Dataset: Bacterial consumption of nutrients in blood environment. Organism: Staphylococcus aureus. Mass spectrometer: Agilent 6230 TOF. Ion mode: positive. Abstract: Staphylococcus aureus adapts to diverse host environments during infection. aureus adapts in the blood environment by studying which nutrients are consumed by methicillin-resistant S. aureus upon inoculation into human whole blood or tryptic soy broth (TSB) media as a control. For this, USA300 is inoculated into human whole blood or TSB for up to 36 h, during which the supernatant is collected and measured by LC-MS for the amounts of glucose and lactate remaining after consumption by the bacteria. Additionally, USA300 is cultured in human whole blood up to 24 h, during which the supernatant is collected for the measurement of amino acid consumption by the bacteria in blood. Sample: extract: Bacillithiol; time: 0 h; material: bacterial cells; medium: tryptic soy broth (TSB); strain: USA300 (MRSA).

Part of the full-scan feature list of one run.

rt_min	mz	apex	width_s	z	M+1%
3.29	412.049	1.9e4	247	-	-
3.29	831.551	1.2e4	10	1	52
3.29	845.564	1.1e4	7	-	-
3.29	415.302	7.7e3	36	-	-
3.29	561.402	7.2e3	106	-	-
3.31	297.063	3.1e4	178	-	-
3.31	823.302	1.7e4	15	-	-
3.31	235.141	1.2e4	8	-	-
3.31	747.495	9.2e3	96	-	-
3.31	644.535	7.5e3	5	-	-
3.32	538.373	3.5e4	39	-	-
3.32	365.178	1.2e4	16	-	-
3.32	754.540	9.7e3	16	-	-
3.32	381.209	9.4e3	18	-	-
3.32	190.110	7.1e3	17	-	-
3.34	184.068	2.6e4	5	-	-
3.34	467.121	1.3e4	189	-	-
3.34	447.351	1.2e4	174	-	-
3.34	206.050	1.2e4	7	-	-
3.34	125.085	8.8e3	5	-	-
3.34	142.119	8.4e3	31	-	-
3.34	361.226	7.4e3	8	-	-
3.37	380.341	1.9e4	320	-	-
3.37	644.540	8.0e3	4	-	-
3.37	230.178	7.6e3	29	-	-
3.37	263.187	7.3e3	9	-	-
3.37	352.324	7.2e3	104	-	-
3.37	241.106	7.1e3	18	-	-
3.39	741.546	1.3e4	108	-	-
3.39	571.462	8.5e3	85	-	-
3.40	159.157	1.7e4	178	-	-
3.40	724.515	8.7e3	115	-	-
3.40	579.359	8.4e3	68	-	-
3.40	554.392	8.2e3	59	-	-
3.40	466.327	7.1e3	7	-	-
3.42	547.261	1.1e4	14	-	-
3.42	439.385	1.1e4	243	-	-
3.42	270.111	9.1e3	56	-	-
3.42	1001.371	8.5e3	297	-	-
3.42	506.366	8.0e3	93	-	-
3.44	547.257	1.2e4	6	-	-
3.44	365.174	1.1e4	14	-	-
3.44	157.132	8.7e3	13	-	-
3.45	314.307	1.8e4	207	-	-
3.45	350.155	8.0e3	16	-	-
3.45	318.224	7.2e3	19	-	-
3.45	377.199	7.1e3	24	-	-
3.47	460.306	8.2e3	56	-	-
3.47	710.505	7.5e3	75	-	-
3.47	539.515	7.4e3	22	-	-
3.49	533.435	1.8e4	97	-	-
3.49	142.117	7.7e3	23	-	-
3.50	740.545	3.0e4	103	-	-
3.50	174.139	1.0e4	19	-	-
3.52	245.104	2.0e4	8	-	-
3.52	413.304	1.4e4	21	-	-
3.52	226.101	9.9e3	20	-	-
3.52	241.106	7.6e3	17	-	-
3.54	235.139	1.3e4	6	-	-
3.54	280.168	1.3e4	33	-	-
3.54	344.082	9.2e3	142	-	-
3.54	403.226	8.8e3	38	-	-
3.55	560.511	1.6e4	45	-	-
3.55	439.153	1.1e4	9	-	-
3.55	761.491	7.7e3	21	-	-
3.55	298.285	7.5e3	19	-	-
3.55	434.328	7.2e3	7	-	-
3.57	162.144	1.9e4	37	-	-
3.57	293.180	1.1e4	37	-	-
3.59	519.349	9.3e3	22	-	-
3.59	403.232	9.2e3	7	-	-
3.59	882.350	8.4e3	26	-	-
3.59	355.229	8.2e3	9	-	-
3.59	158.103	7.2e3	7	-	-
3.60	283.286	3.3e4	205	-	-
3.60	552.509	2.9e4	106	-	-
3.60	259.188	1.1e4	37	-	-
3.60	598.279	7.5e3	52	-	-
3.62	723.514	1.7e4	146	-	-
3.62	579.361	8.5e3	68	-	-
3.62	415.309	7.3e3	7	-	-
3.64	824.304	7.7e3	20	-	-
3.64	263.182	7.7e3	22	-	-
3.64	227.184	7.2e3	9	-	-
3.65	165.119	7.8e3	6	-	-
3.67	746.515	2.0e4	115	-	-
3.67	342.335	1.7e4	187	-	-
3.67	432.287	1.1e4	72	-	-
3.67	466.338	9.0e3	8	-	-
3.67	460.311	8.1e3	10	-	-
3.67	542.237	7.1e3	36	-	-
3.69	825.567	1.0e4	11	-	-
3.69	197.152	9.8e3	32	-	-
3.69	296.145	9.6e3	20	-	-
3.69	527.434	9.5e3	77	-	-
3.69	451.311	8.5e3	25	-	-
3.69	497.281	8.0e3	9	-	-
3.69	672.204	7.6e3	151	-	-
3.69	644.532	7.5e3	24	-	-
3.69	957.348	7.4e3	214	-	-
3.69	181.115	7.4e3	41	-	-
3.69	350.154	7.4e3	5	-	-
3.70	295.157	8.3e3	28	-	-
3.70	553.508	7.6e3	72	-	-
3.72	424.357	1.4e4	19	-	-
3.72	571.460	8.1e3	75	-	-
3.74	250.182	8.3e3	65	-	-
3.74	197.158	7.8e3	6	-	-
3.77	501.376	1.0e4	233	-	-
3.77	502.379	8.0e3	174	-	-
3.79	349.140	2.6e4	6	-	-
3.79	349.179	1.7e4	6	-	-
3.79	369.261	1.1e4	8	-	-
3.79	519.355	9.7e3	22	-	-
3.79	600.471	8.6e3	257	-	-
3.79	460.310	7.8e3	63	-	-
3.79	285.104	7.2e3	9	-	-
3.82	488.366	9.9e3	152	-	-
3.82	747.506	8.6e3	7	-	-
3.82	497.277	8.4e3	43	-	-
3.82	364.329	8.2e3	18	-	-
3.84	767.487	1.3e4	143	1	53
3.84	452.382	8.6e3	5	-	-
3.84	479.306	8.1e3	48	-	-
3.85	135.108	1.3e4	11	-	-
3.85	924.015	7.9e3	297	-	-
3.87	165.117	8.7e3	8	-	-
3.87	561.399	7.7e3	132	-	-
3.89	90.089	1.3e4	23	-	-
3.89	267.088	1.1e4	7	-	-
3.89	144.112	8.8e3	16	-	-
3.89	381.208	8.7e3	55	-	-
3.89	882.348	8.3e3	24	-	-
3.89	450.302	7.8e3	94	-	-
3.89	449.247	7.2e3	9	-	-
3.90	245.103	1.8e4	7	-	-
3.90	768.160	1.4e4	315	-	-
3.90	174.134	1.0e4	15	-	-
3.90	318.217	7.3e3	15	-	-
3.92	754.558	1.8e4	129	-	-
3.92	702.536	1.0e4	197	-	-
3.92	452.376	7.7e3	11	-	-
3.92	169.089	7.6e3	22	-	-
3.94	713.093	1.4e4	278	-	-
3.97	413.311	1.6e4	33	-	-
3.97	273.172	1.4e4	240	-	-
3.97	158.102	7.7e3	13	-	-
3.99	620.410	1.4e4	11	1	51
3.99	770.157	1.2e4	315	-	-
3.99	825.568	1.0e4	10	-	-
3.99	439.161	1.0e4	10	-	-
3.99	142.118	8.4e3	14	-	-
3.99	263.187	7.9e3	13	-	-
4.00	157.134	8.4e3	59	-	-
4.00	508.232	8.0e3	13	-	-
4.00	403.222	7.7e3	27	-	-
4.00	451.310	7.7e3	12	-	-
4.00	259.183	7.6e3	7	-	-
4.00	542.236	7.1e3	9	-	-
4.02	143.082	2.9e4	20	-	-
4.02	761.513	8.5e3	118	-	-
4.04	413.304	1.6e4	15	-	-
4.04	424.366	1.2e4	8	-	-
4.04	399.194	1.1e4	36	-	-
4.04	368.428	7.2e3	108	-	-
4.05	527.165	1.9e4	13	-	-
4.05	397.227	1.2e4	25	-	-
4.05	481.276	7.3e3	13	-	-
4.07	575.415	1.2e4	158	-	-
4.07	522.211	8.9e3	11	-	-
4.07	356.298	8.8e3	61	-	-
4.07	142.114	8.1e3	36	-	-
4.09	425.202	9.8e3	11	-	-
4.09	644.546	9.1e3	44	-	-
4.09	407.338	8.2e3	13	-	-
4.09	144.115	8.0e3	24	-	-
4.09	422.301	8.0e3	7	-	-
4.09	164.090	7.7e3	21	-	-
4.09	513.497	7.3e3	52	-	-
4.10	546.389	8.4e3	8	-	-
4.12	468.418	1.1e4	7	-	-
4.12	638.656	7.4e3	43	-	-
4.12	497.274	7.4e3	28	-	-
4.12	393.220	7.1e3	13	-	-
4.15	424.352	1.2e4	9	-	-
4.15	838.351	9.1e3	397	-	-
4.15	318.226	7.1e3	15	-	-
4.17	452.381	7.7e3	11	-	-
4.19	447.169	8.1e3	35	-	-
4.20	610.627	1.9e4	108	-	-
4.20	447.175	7.3e3	13	-	-
4.20	707.489	7.1e3	56	-	-
4.22	473.348	1.4e4	233	-	-
4.22	310.200	1.3e4	19	-	-
4.22	484.406	9.1e3	134	-	-
4.22	636.418	7.6e3	34	-	-
4.24	457.352	1.7e4	354	-	-
4.24	575.424	1.3e4	54	-	-
4.24	560.502	1.2e4	13	-	-
4.24	340.349	1.0e4	31	-	-
